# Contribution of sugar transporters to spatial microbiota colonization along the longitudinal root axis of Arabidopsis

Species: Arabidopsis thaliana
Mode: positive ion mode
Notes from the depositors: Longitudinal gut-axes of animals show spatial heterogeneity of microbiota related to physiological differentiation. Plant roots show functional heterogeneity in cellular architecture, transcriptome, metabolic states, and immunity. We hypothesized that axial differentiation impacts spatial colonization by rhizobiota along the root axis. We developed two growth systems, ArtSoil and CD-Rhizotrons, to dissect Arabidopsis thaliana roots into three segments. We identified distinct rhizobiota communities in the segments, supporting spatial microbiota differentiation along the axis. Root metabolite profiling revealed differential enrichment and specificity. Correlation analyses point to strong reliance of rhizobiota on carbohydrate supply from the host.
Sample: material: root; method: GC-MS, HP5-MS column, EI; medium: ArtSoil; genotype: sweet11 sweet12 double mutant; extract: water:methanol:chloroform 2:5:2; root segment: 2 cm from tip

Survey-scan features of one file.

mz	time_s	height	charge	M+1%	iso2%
376.1	956	1.2e3	-	-	-
242.0	956	1.6e3	-	-	-
187.0	956	2.1e3	-	-	-
359.1	956	6.5e3	1	38	-
374.1	956	5.8e3	1	38	-
116.0	956	3.9e3	-	-	-
173.0	956	3.9e3	-	-	-
188.0	956	2.9e3	-	-	-
115.0	956	2.6e3	-	-	-
172.0	956	2.4e3	-	-	-
102.0	956	1.9e3	-	-	-
186.0	956	1.6e3	-	-	-
101.0	957	4.7e3	-	-	-
171.0	957	3.6e3	-	-	-
244.1	957	2.6e3	-	-	-
174.0	957	2.1e3	-	-	-
175.0	957	1.8e3	-	-	-
201.0	957	1.3e3	-	-	-
99.0	957	1.9e3	-	-	-
202.0	960	1.2e3	-	-	-
227.0	960	2.0e3	-	-	-
159.0	960	9.6e3	1	19	-
243.1	960	7.8e3	-	-	-
257.0	960	1.9e3	-	-	-
186.9	961	1.6e3	-	-	-
309.1	963	1.4e3	-	-	-
308.1	963	3.7e3	-	-	-
438.2	963	1.5e3	-	-	-
291.0	963	1.1e3	-	-	-
347.1	963	1.3e3	-	-	-
215.0	964	1.3e3	-	-	-
437.2	964	3.3e3	-	-	-
323.1	964	2.5e3	-	-	-
334.0	964	1.2e3	-	-	-
324.0	964	1.3e3	1	34	-
307.1	965	4.6e3	-	-	-
277.1	965	2.1e3	-	-	-
351.1	965	1.5e3	1	34	-
263.0	965	1.2e3	-	-	-
287.0	965	1.1e3	-	-	-
